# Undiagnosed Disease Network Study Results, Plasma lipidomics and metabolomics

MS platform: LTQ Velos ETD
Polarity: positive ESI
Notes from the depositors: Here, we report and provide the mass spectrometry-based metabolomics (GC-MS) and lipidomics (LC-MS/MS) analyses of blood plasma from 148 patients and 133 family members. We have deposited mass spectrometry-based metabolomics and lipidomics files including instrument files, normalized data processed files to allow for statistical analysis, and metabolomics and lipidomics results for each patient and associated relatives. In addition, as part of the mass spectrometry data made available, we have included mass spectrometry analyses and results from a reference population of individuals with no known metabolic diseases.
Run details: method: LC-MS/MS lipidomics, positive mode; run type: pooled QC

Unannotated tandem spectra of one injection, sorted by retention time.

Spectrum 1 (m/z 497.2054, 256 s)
419.2038 100, 465.1642 53, 401.2221 43, 479.1813 27, 447.1825 22, 197.0308 11, 441.1532 6, 440.1511 5, 301.1781 3, 466.1999 2

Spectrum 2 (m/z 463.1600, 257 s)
407.1018 100, 463.1641 38, 351.0390 19, 275.0078 18

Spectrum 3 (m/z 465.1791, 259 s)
433.0535 100, 387.1027 62, 409.0007 54, 331.0529 5, 377.1026 3

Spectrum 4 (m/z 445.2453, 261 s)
428.9774 100, 427.4125 94, 400.2990 50, 197.0895 23, 399.1255 21, 426.2970 19, 436.7090 18, 413.2267 18, 371.2753 17, 389.0640 15, 261.2598 14, 285.0858 13, 409.3476 13, 307.3816 13, 395.6772 12, 297.7589 11, 134.9572 11, 122.9322 11

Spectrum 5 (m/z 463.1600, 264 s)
407.1019 100, 463.1643 30, 351.0392 16, 275.0078 10

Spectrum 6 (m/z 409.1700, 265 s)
377.0173 100, 331.0544 63, 353.0179 10, 391.2629 7, 245.1573 5, 352.0735 4, 351.1631 3, 390.4338 3, 189.0300 2

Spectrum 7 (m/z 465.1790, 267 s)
433.1365 100, 387.1833 64, 409.1382 25, 331.1612 4, 377.1180 3

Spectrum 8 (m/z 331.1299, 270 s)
275.0728 100, 174.9745 69, 231.0611 45, 227.1001 9, 83.1141 9, 180.9678 6, 201.0501 4, 313.2393 4, 101.0342 3

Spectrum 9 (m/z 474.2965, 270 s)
387.1221 100, 456.2486 14, 455.2543 11, 457.0103 11, 437.3624 6, 331.1750 5, 438.4191 5, 377.1360 4, 466.1673 4, 414.0073 3, 410.9766 3, 427.3272 2, 442.2763 2, 388.1480 2, 207.1268 2, 372.2733 2, 414.9969 2

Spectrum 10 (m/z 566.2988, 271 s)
548.2725 100, 549.2469 78, 465.2085 77, 492.9594 41, 507.1484 40, 506.3940 25, 387.0570 23, 530.3154 20, 547.4691 19, 180.0634 19, 513.3909 17, 498.2900 17, 534.4150 16, 522.5995 15, 352.3591 14, 508.3071 14, 430.2177 14, 521.6269 12

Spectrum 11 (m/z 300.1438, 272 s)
282.2362 100, 283.2113 91, 250.3035 54, 234.2103 31, 272.3112 27, 250.9836 26, 106.0316 21, 175.9068 20, 241.1487 13, 102.0215 11, 242.2284 10, 137.0827 10, 114.0606 10, 225.2554 10, 217.2070 10, 190.0910 10, 272.9561 10, 150.1595 9

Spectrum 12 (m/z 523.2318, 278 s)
465.1922 100, 523.2300 53, 505.4076 23, 512.0725 17, 463.1355 11, 485.1576 8, 462.1093 7, 316.9743 7, 445.1493 6, 335.1586 5, 234.9791 5, 362.9493 5, 460.3067 5, 355.2395 5, 319.3871 4, 365.1293 4, 464.1230 4, 361.2137 4

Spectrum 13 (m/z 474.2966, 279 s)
387.1912 100, 455.3416 14, 456.4420 12, 457.4657 12, 414.4357 7, 373.3251 7, 413.4284 6, 418.3361 5, 437.5023 5, 201.1049 5, 377.3158 4, 388.3003 4, 331.2072 4, 417.2314 3, 438.4230 3, 379.3459 3, 359.9679 3, 441.5110 3

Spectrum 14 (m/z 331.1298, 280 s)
275.0940 100, 174.9614 63, 231.0306 43, 83.0241 11, 227.0399 10, 180.9749 5, 101.0794 3, 301.2277 2

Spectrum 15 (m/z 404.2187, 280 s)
385.3887 100, 387.1882 97, 345.1034 58, 362.8161 51, 347.4291 46, 396.0222 42, 333.2888 41, 368.3581 40, 319.2071 35, 369.2525 35, 289.2634 35, 317.2316 35, 256.2283 34, 342.2863 34, 348.2606 33, 251.2588 32, 346.3198 32, 255.2990 28

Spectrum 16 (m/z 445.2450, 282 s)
427.2429 100, 277.2090 47, 319.0197 44, 409.3455 44, 429.1342 31, 361.0483 28, 428.1581 27, 374.2251 27, 424.7953 18, 389.1376 17, 261.1761 17, 383.2106 15, 311.2891 15, 333.1031 13, 387.3141 12, 128.9646 12, 414.4229 11, 395.1946 9

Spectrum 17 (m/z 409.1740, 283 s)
377.1747 100, 391.2938 79, 331.2350 63, 390.3136 26, 373.2895 23, 295.3294 21, 365.2168 19, 349.2223 12, 394.2402 12, 283.1684 12, 321.1583 11, 255.2004 10, 285.2087 9, 205.2205 8, 185.1345 8, 381.3840 8, 291.2915 8, 136.9283 7

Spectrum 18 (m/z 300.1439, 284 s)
282.2173 100, 283.1653 100, 265.2036 17, 184.0832 16, 165.0239 14, 264.1235 13, 272.9092 13, 97.0523 8, 240.1423 8, 199.0895 5, 258.1618 5, 198.0278 5, 223.0861 4, 157.0597 4, 101.1352 4, 215.0932 4, 269.1564 3, 257.2601 3

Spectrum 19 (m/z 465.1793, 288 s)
433.1534 100, 331.1299 94, 387.1930 62, 377.0909 39, 465.1759 22, 409.1161 19, 369.1845 17, 229.0986 9, 321.0284 6, 181.0257 5, 117.0098 4, 181.0626 4, 275.0076 4, 447.1682 4, 313.1197 4, 285.1610 4, 245.0936 4, 231.0783 3

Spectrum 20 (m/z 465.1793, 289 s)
433.1372 100, 387.1963 71, 409.0958 38, 447.2321 14, 331.1891 5, 429.2887 4, 345.2244 3, 415.2114 3, 369.2510 3, 386.3271 3, 377.1324 2

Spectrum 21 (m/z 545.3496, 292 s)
96.0804 100, 97.0838 33, 339.2328 18, 464.7896 18, 482.7973 14, 283.1672 10, 184.0720 9, 371.1662 8, 485.1050 7, 337.2186 7, 194.9815 6, 267.1217 6, 516.4724 5, 174.8748 5, 234.7640 5, 114.8428 4, 103.8726 4

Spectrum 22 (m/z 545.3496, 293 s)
527.1588 100, 485.1444 80, 513.3558 37, 503.1659 27, 339.1869 27, 487.2456 25, 415.1924 23, 423.2804 22, 409.1244 20, 537.2659 19, 337.2947 19, 489.1971 18, 369.2612 18, 391.3333 17, 459.3287 17, 184.0583 17, 450.2424 16, 528.3057 15

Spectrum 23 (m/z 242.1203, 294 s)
225.0967 100, 224.1823 94, 182.1703 70, 207.1118 36, 199.2088 21, 164.1826 19, 141.9950 17, 155.1608 13, 213.9972 13, 213.0433 13, 195.1710 12, 181.2001 11, 223.1019 9, 152.8319 9, 123.1657 9, 179.0897 9, 200.2444 8, 215.1295 8

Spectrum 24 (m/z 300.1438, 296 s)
282.2780 100, 283.2597 71, 254.2218 20, 212.2653 10, 272.1373 8, 140.1816 8, 240.2434 6, 168.0849 6, 132.9157 5, 113.9955 5, 192.0492 4, 237.1374 4, 190.1683 4, 164.9404 4, 134.0222 4, 239.0754 4, 200.2159 3, 100.0690 3

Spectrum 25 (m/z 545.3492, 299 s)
96.0805 100, 97.0838 33, 394.0885 3, 255.7871 3, 242.8117 3, 482.8113 3, 449.1173 2, 110.8843 2

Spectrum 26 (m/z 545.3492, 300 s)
527.5091 100, 450.1534 69, 485.1699 68, 526.8583 44, 513.3960 40, 489.1669 36, 487.0464 33, 393.0603 32, 503.3450 29, 423.4017 25, 447.3245 23, 449.1094 22, 339.1548 20, 425.1673 20, 482.9608 18, 427.2515 17, 528.4137 16, 375.2511 16

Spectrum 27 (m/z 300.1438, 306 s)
282.2104 100, 283.1632 65, 244.1718 43, 240.9689 36, 110.0956 16, 254.1423 13, 264.1747 12, 258.1384 11, 233.0391 11, 165.1394 9, 168.0333 9, 113.0677 9, 239.9243 8, 142.1703 8, 235.1117 8, 170.0688 6, 214.8795 6, 246.2390 6

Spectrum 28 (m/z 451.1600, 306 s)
331.1303 100, 395.1015 94, 387.1933 61, 433.1540 57, 451.1642 47, 377.0914 42, 165.0312 16, 339.0393 14, 369.1824 9, 231.0782 8, 175.0153 6, 321.0287 6, 313.1198 5, 275.0675 4, 117.0099 4, 135.0205 3, 147.0205 2

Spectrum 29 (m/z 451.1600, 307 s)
395.1054 100, 387.1602 65, 433.1293 60, 394.2736 7, 331.1313 5, 377.0555 3, 387.7683 2

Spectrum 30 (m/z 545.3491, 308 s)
527.4536 100, 489.0242 95, 485.1639 61, 526.7944 41, 423.1944 28, 528.3249 26, 513.4094 24, 355.2302 22, 393.3535 20, 545.3555 19, 486.9296 18, 460.1231 18, 389.4135 18, 446.8192 18, 451.0602 17, 450.1919 17, 477.2161 16, 501.3214 15

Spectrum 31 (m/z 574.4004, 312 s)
184.0730 100, 533.0616 57, 413.7748 42, 104.1067 29, 493.7473 28, 323.0842 27, 375.1644 26, 208.8624 23, 91.8575 21, 160.1595 21

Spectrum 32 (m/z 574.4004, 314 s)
574.4032 100, 542.3978 79, 556.3663 49, 557.3566 48, 555.4244 31, 530.1996 20, 541.5177 20, 538.4984 20, 511.2910 13, 487.3697 13, 566.4814 12, 439.0193 12, 564.7847 12, 514.2697 12, 565.5269 11, 544.8241 11, 385.3403 11, 455.3630 9

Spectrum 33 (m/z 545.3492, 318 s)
536.1336 100, 527.2555 48, 344.3649 24, 489.0364 23, 536.8672 15, 503.1797 14, 277.9774 11, 431.2653 10, 429.3328 9, 528.2908 9, 526.3633 9, 447.1234 8, 223.1306 8, 471.0298 8, 508.8759 7, 485.0277 7, 300.2297 7, 487.2054 7

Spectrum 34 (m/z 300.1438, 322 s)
282.3024 100, 283.2046 93, 240.1490 33, 176.1563 22, 224.2668 21, 258.0573 16, 264.0241 15, 254.2815 15, 186.1657 14, 268.2552 14, 173.1056 14, 154.0039 13, 239.2542 13, 208.1043 12, 123.1276 12, 114.1464 9, 284.1125 9, 156.9294 8

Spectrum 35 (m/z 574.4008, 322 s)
184.0731 100, 104.1066 31, 375.1700 29, 493.7410 28, 413.7737 27, 485.2072 20, 533.0660 18, 210.7768 17, 369.1262 17, 471.1364 17, 479.0802 16

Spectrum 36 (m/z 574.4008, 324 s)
542.2714 100, 557.2276 88, 556.2496 78, 471.0016 40, 564.7695 25, 516.3194 25, 431.1768 23, 488.5576 21, 555.3791 18, 565.4823 18, 539.3351 17, 527.2301 17, 538.6644 15, 515.2287 14, 543.7521 14, 384.1339 13, 510.7557 12, 520.4573 12

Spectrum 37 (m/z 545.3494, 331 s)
526.8617 100, 527.5775 88, 485.1524 72, 509.3111 62, 407.4106 60, 446.6886 47, 528.4982 47, 285.1126 38, 459.5069 38, 457.3087 36, 431.4718 30, 487.4946 30, 405.1349 30, 425.1750 29, 465.5629 25, 329.2167 24, 486.6871 23, 333.2495 22

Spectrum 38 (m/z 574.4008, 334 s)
184.0736 100, 135.1536 27, 210.7576 25, 270.0210 24, 176.8882 22, 419.9691 20, 117.0181 20, 230.2460 19, 131.9305 19

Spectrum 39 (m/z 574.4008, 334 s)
542.2206 100, 556.3647 29, 471.1262 27, 555.3793 18, 557.3282 16, 487.1326 14, 514.1694 10, 537.7696 10, 488.4608 9, 516.1878 8, 539.3096 6, 511.2397 6, 489.1825 5, 515.0433 5, 485.0866 4, 167.0674 4, 384.2242 3, 521.2302 3

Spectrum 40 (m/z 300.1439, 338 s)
283.1708 100, 282.1219 42, 263.9781 24, 240.1711 22, 265.0244 21, 197.0995 19, 181.0500 18, 209.0241 16, 271.7386 12, 270.3287 12, 205.1921 9, 149.1358 9, 167.9309 9, 151.0145 9, 153.0029 8, 244.1280 8, 142.8896 7, 216.9348 7

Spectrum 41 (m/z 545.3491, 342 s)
527.4345 100, 526.4033 62, 513.3541 51, 485.3253 41, 528.6454 36, 186.0391 30, 487.2729 27, 316.1917 23, 185.1234 23, 251.2119 20, 503.9151 18, 510.3284 18, 408.8516 15, 307.2604 15, 339.2064 15, 489.1373 15, 283.1726 15, 355.3867 14

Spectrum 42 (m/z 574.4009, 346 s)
542.1927 100, 556.3192 65, 557.3548 30, 488.3182 11, 555.4141 11, 487.3097 10, 417.2495 8, 539.2700 8, 391.1553 6, 511.0697 6, 452.4133 6, 378.6808 6, 514.2717 5, 533.3840 5, 490.1195 5, 424.8922 4, 211.0201 4, 277.0817 4

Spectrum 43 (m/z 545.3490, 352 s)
527.3411 100, 526.6773 73, 483.1603 42, 485.1686 37, 513.2516 33, 509.3398 32, 231.0003 28, 399.2122 26, 422.6933 25, 484.4789 24, 425.2953 22, 184.2205 21, 459.8650 20, 224.0002 20, 186.1318 19, 321.3572 19, 369.2619 17, 502.8387 15

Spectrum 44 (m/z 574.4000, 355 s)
542.1616 100, 452.3979 46, 556.3956 44, 451.3853 38, 555.3134 21, 487.2508 17, 557.2966 14, 420.2274 13, 538.4583 8, 419.3198 8, 488.2980 8, 377.1724 6, 459.3878 6, 489.1740 5, 481.3340 5, 514.2487 4, 458.5494 4, 309.2867 4

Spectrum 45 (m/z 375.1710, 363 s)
319.1092 100, 375.1721 62, 263.0468 43

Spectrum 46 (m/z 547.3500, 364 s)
529.2637 100, 530.3399 71, 487.2212 48, 448.7848 13, 488.3573 13, 515.3710 13, 538.4175 11, 284.8603 10, 489.2505 10, 511.3105 10, 411.1006 10, 397.1716 9, 350.7108 7, 375.3069 7, 433.2435 7, 486.5698 7, 504.2859 7, 389.1949 6

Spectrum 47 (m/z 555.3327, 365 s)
537.3472 100, 538.2372 31, 313.2470 27, 519.3374 27, 497.2153 22, 546.9017 20, 523.2752 19, 493.1191 14, 495.2124 14, 511.1990 13, 513.0612 13, 487.3128 11, 470.1282 10, 457.1967 10, 439.1622 9, 325.1261 7, 496.1777 6, 471.1348 6

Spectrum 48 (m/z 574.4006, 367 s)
184.0729 100, 396.8855 43, 411.8775 41, 136.0802 39, 555.8932 39, 104.1066 38, 375.1621 37, 377.1998 36, 511.1087 36, 190.9858 36, 155.1111 31, 371.7046 30

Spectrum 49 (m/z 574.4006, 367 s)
542.1910 100, 556.2759 25, 557.2175 20, 480.8582 17, 516.4391 12, 481.8850 8, 555.4319 7, 515.1960 6, 488.9898 6, 375.1634 5, 528.4457 5, 537.8823 5, 459.3825 5, 471.2218 4, 514.2999 4, 545.0886 4, 563.3718 3, 243.1015 3

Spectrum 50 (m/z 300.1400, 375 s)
283.1456 100, 282.1971 77, 264.2674 25, 239.2328 23, 128.1345 19, 240.2903 19, 168.0553 14, 241.0129 14, 129.0957 13, 164.0902 13, 268.2661 12, 171.0954 12, 215.8922 12, 246.1835 11, 254.1754 10, 253.2289 9, 112.0244 7, 124.0907 7

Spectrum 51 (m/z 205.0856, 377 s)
205.0863 100, 205.1219 59, 205.1584 47, 205.1949 31, 205.0497 12

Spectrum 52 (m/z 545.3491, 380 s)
184.0733 100, 185.0769 18, 104.1069 3, 357.1466 2

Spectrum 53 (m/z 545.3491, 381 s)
527.2864 100, 183.9814 74, 184.9671 25, 485.0938 17, 528.3692 17, 487.2791 12, 489.2084 10, 526.5286 10, 415.2103 8, 460.1308 8, 513.3198 6, 430.2683 6, 535.9926 6, 509.4663 5, 357.2094 4, 433.2942 4, 397.1979 4, 417.3141 4

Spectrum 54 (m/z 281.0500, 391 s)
263.2157 100, 207.0963 71, 281.0474 64, 205.9943 37, 209.1988 16, 262.3192 15, 121.0038 14, 239.1185 13, 267.2921 13, 149.9125 11, 161.1092 11, 264.2726 9, 223.0298 8, 167.1561 7, 245.1799 7, 148.9376 5, 193.1034 5, 249.3134 5

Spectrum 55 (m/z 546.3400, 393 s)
184.0732 100, 185.0768 37, 186.0776 25, 546.3472 6, 104.1067 5, 528.3392 4

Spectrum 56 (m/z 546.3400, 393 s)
183.9943 100, 528.2499 99, 527.2732 47, 184.9933 37, 529.2693 31, 185.9828 18, 526.4399 5, 485.2804 4, 405.2471 3

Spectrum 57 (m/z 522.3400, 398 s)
184.0731 100, 185.0767 39, 186.0775 28, 504.3348 4, 104.1067 4, 522.3475 2

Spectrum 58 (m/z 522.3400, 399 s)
504.2998 100, 184.0259 81, 185.0114 40, 186.0043 24, 503.3597 11, 502.3244 4

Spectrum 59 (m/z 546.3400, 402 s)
184.0730 100, 104.1067 41, 185.0767 32, 186.0774 20, 546.3453 17, 105.1100 12, 528.3357 9, 485.2020 3, 527.3319 2, 167.9794 2

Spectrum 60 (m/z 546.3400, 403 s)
527.3513 100, 528.3445 98, 184.0387 36, 529.3447 24, 185.0640 11, 526.4453 5, 186.0397 4, 485.2266 4

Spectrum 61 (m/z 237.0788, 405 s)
219.2060 100, 104.0872 51, 218.2142 21, 123.1142 19, 191.1315 15, 104.9803 14, 195.1352 11, 179.1696 8, 177.1825 6, 149.1799 6, 172.1319 6, 193.2049 6, 119.0483 5, 138.9253 4, 161.1603 4, 113.1300 4, 159.9967 4, 162.0289 3

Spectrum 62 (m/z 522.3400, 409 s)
184.0732 100, 104.1068 46, 185.0768 39, 522.3454 31, 186.0775 28, 105.1100 14, 504.3348 13

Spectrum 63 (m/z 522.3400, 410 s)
504.3486 100, 503.3850 32, 184.0489 23, 185.0697 9, 186.0855 6, 502.3493 4

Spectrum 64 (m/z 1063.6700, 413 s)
184.0732 100, 104.1068 84, 544.3387 45, 520.3397 44, 484.2517 39, 483.2479 31, 485.2543 22, 543.3259 12, 542.3221 8, 502.3297 8, 526.3300 8, 105.1101 6, 124.9994 3, 146.9817 3, 337.2751 2, 258.1092 2

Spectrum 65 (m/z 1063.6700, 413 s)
544.2649 100, 520.2562 61, 543.2913 49, 542.3035 34, 647.3864 18, 623.3464 17, 502.3300 15, 526.3315 10, 484.2148 9, 483.1895 9, 485.3046 5, 534.3507 5, 558.3340 3, 624.3271 3, 625.4437 3, 1004.6422 2, 535.3676 2

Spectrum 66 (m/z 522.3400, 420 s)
184.0731 100, 461.2035 49, 104.1067 41, 185.0768 36, 522.3451 27, 186.0776 26, 167.9796 14, 105.1100 14, 504.3340 9, 479.2145 2

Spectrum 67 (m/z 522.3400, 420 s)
504.2730 100, 461.1593 36, 183.9644 17, 503.4415 10, 184.9700 8, 185.9921 6, 502.2933 4

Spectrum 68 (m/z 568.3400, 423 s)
509.2634 100, 146.9817 69, 568.3389 41, 455.2168 31, 363.2893 29, 385.2711 15, 456.2202 8, 184.0732 8, 104.1068 5, 375.2507 3

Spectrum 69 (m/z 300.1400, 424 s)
282.2514 100, 283.2253 65, 264.1360 19, 244.0175 15, 234.2667 9, 101.1263 7, 272.1997 6, 265.2660 5, 256.0952 5, 223.0995 4, 246.1396 4, 236.9460 4, 126.0769 4, 216.0533 4, 210.8840 4, 222.1539 4, 258.1106 3, 203.0866 3

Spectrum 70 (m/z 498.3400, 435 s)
184.0731 100, 185.0768 42, 186.0775 31, 104.1068 4, 498.3437 4, 480.3342 2

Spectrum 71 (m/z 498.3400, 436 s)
480.2461 100, 183.9877 91, 184.9736 40, 479.2999 32, 185.9697 28, 478.2835 5

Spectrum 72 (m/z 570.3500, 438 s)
184.0731 100, 104.1067 50, 570.3542 17, 552.3443 9, 510.2672 8, 511.2689 6, 258.1101 3, 124.9996 2

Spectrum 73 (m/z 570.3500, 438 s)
552.3256 100, 184.0323 18, 510.2827 11, 553.3580 10, 511.3338 5, 371.2216 4

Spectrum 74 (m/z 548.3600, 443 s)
530.3278 100, 184.0088 22, 487.1752 21, 529.6268 10, 184.9968 8, 186.0004 5, 531.3446 4, 488.1998 4, 528.2864 3, 294.2550 2
